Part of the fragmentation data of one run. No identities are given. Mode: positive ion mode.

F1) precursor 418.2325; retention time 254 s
mz	abundance
126.0903	16
133.0912	3
162.0907	4
167.0918	5
176.1067	6
180.1009	7
186.0899	3
192.1006	3
193.1042	5
214.0823	4
218.0785	10
220.0972	9
222.1114	3
232.0953	34
233.0988	7
246.1134	4
250.1092	4
264.1228	5
274.1083	5
281.1395	3
291.1088	3
292.1169	100
293.1209	26
294.1266	4
295.1400	4
343.1607	5
385.1744	4

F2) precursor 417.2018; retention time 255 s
mz	abundance
120.0781	3
126.0893	8
133.0850	3
134.0950	3
150.0917	3
160.0754	3
166.0872	2
178.0820	3
180.1033	7
186.0915	3
190.0865	5
192.1028	4
204.1012	7
218.0799	6
219.0896	4
220.0953	5
221.1043	3
232.0957	51
233.1014	9
246.1116	5
250.1061	5
264.1171	4
274.1080	11
291.1086	3
292.1164	100
293.1198	14
295.1425	3
417.2019	12

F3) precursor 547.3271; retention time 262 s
mz	abundance
126.0896	2
180.1009	7
225.1381	4
226.1405	1
239.1567	4
243.1449	2
255.1444	2
271.1451	9
272.1511	33
273.1555	6
283.1416	2
297.1597	39
298.1663	100
299.1693	26
300.1682	4
301.1524	1
303.1666	2
397.2343	2
406.2104	2
420.2276	9
421.2368	7
422.2429	75
423.2480	27
424.2525	7
425.2538	2
545.3174	9
547.3267	54

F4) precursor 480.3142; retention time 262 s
mz	abundance
126.0915	4
168.0975	2
331.1694	2
359.1601	6
382.3463	100
383.3473	26
384.3530	5
400.3568	24
401.3631	7
480.3130	56

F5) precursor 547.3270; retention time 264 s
mz	abundance
180.1006	11
271.1439	9
272.1499	40
273.1570	6
297.1589	41
298.1656	100
299.1720	30
303.1703	4
420.2261	23
421.2322	7
422.2437	56
423.2491	20
424.2530	9
545.3149	27
547.3289	42

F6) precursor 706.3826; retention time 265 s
mz	abundance
180.1016	11
289.1166	3
303.1679	3
343.1679	4
400.2240	3
404.2173	2
418.2393	2
439.1899	4
440.1895	3
456.2137	2
468.2490	2
547.2917	3
581.2965	24
582.2979	9
595.3524	2
622.0315	2
644.0131	4
704.3668	3
706.3819	100

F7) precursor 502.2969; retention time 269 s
mz	abundance
138.0916	5
180.1038	5
345.1440	10
346.1463	9
380.3317	4
382.3477	100
383.3503	35
384.3575	5
500.2860	4
502.2979	56

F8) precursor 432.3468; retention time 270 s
mz	abundance
84.0842	3
112.0755	11
161.1327	3
167.0845	5
255.2126	2
273.2202	2
414.3358	100
415.3398	26
416.3432	3
430.3394	2

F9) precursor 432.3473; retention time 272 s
mz	abundance
112.0742	19
144.0466	5
167.0812	5
180.0978	8
207.1083	5
255.2092	6
273.2213	5
385.1916	7
414.3370	100
415.3383	40
432.3502	6

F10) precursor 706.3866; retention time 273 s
mz	abundance
180.0996	8
289.1182	4
293.1921	7
325.1502	4
341.1819	7
379.1647	5
456.2124	5
459.2115	5
504.2514	4
522.2787	4
563.2881	5
581.2961	20
582.3008	9
583.3005	4
585.3039	14
617.3331	5
644.0043	9
688.3686	4
704.3769	6
706.3817	100

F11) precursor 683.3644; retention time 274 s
mz	abundance
126.0909	8
168.1032	3
176.1067	5
178.0849	3
180.0991	6
192.1015	4
194.1157	31
204.1004	16
205.1065	5
220.0990	9
248.0918	3
266.1007	100
267.1034	19
268.1067	4
293.1839	4
303.1691	42
304.1721	9
319.2008	17
320.2010	4
329.1848	4
345.1823	4
391.1842	12
392.1940	3
470.2607	7
595.3464	8
596.3517	3

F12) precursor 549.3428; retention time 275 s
mz	abundance
227.1514	2
285.1605	1
299.1748	53
300.1819	100
301.1851	22
302.1871	2
422.2420	1
424.2598	11
425.2650	19
426.2680	6
427.2735	2
547.3257	1
549.3442	27

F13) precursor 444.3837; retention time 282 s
mz	abundance
159.1163	5
168.1018	9
343.1643	21
344.1642	7
345.1793	7
444.3843	100

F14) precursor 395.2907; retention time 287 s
mz	abundance
109.1004	64
147.0773	60
147.1128	34
151.0757	44
163.0723	37
175.1121	43
192.1031	31
203.1054	38
245.1865	49
273.1847	42
330.2411	100
359.2694	66
360.2610	65
377.2788	77

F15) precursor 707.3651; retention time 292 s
mz	abundance
290.1003	6
324.1502	2
343.1618	2
344.1701	2
379.1640	2
393.1822	2
397.1712	3
415.1825	2
421.1749	3
439.1860	8
440.1909	2
455.1830	2
456.1792	2
457.1960	14
458.2018	2
470.2657	4
522.2593	5
564.2715	7
565.2751	3
580.2679	5
582.2809	31
583.2852	15
584.2933	3
595.3472	7
596.3550	2
689.3547	3
705.3469	3
707.3654	100

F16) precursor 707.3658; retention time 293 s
mz	abundance
290.1008	9
379.1633	2
397.1735	3
417.2039	2
421.1748	4
439.1842	12
440.1926	3
455.1802	3
456.1857	3
457.1956	15
458.1956	4
470.2615	6
471.2703	3
504.2498	2
522.2552	3
564.2697	8
565.2755	4
580.2682	7
581.2706	4
582.2805	34
583.2850	13
584.2895	5
595.3465	13
596.3503	4
671.3480	2
689.3491	4
705.3574	2
707.3653	100

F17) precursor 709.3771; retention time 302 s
mz	abundance
126.0882	8
168.1037	7
292.1182	100
293.1198	33
293.1826	5
345.1823	17
417.2039	32
439.1846	6
470.2654	47
471.2639	16
564.2811	5
582.2813	6
595.3477	89
596.3516	48
597.3530	8
622.0332	7
707.3732	17

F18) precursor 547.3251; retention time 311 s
mz	abundance
180.1021	6
255.1503	25
256.1568	5
362.2234	6
420.2320	7
422.2428	100
423.2454	25
545.3002	6
545.3433	10
547.3292	21

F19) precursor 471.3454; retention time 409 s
mz	abundance
95.0847	5
133.1010	5
135.1153	8
149.0973	8
189.1585	6
199.1473	5
217.1597	9
235.1702	13
263.1673	6
317.2087	14
425.3409	6
453.3358	5
471.3483	100

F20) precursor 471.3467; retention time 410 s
mz	abundance
95.0829	4
109.1024	2
123.1140	2
135.0763	3
135.1171	5
149.0963	6
161.1319	4
174.1283	2
175.1471	7
177.1616	3
189.1636	8
190.1680	2
191.1779	3
213.1604	3
217.1584	9
235.1685	17
236.1732	3
253.1940	4
263.1606	3
271.2039	6
317.2104	13
318.2116	4
407.3317	4
425.3369	6
426.3464	4
453.3406	4
471.3476	100

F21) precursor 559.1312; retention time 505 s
mz	abundance
559.1307	100
559.4059	5

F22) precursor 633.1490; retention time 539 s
mz	abundance
223.0638	4
287.0072	4
299.0594	5
301.0563	4
357.0666	8
633.1497	100

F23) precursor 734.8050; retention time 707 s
mz	abundance
90.9737	4
158.9625	29
226.9514	100
227.9553	5
294.9371	13
362.9243	10
430.9141	5

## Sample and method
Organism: Homo sapiens
MS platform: impact
Clinical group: Crohn's disease
Treatment: surgery (ileocolonic resection or colectomy)
Material: feces
Title: SEED Grants - IBD Fecal
Repository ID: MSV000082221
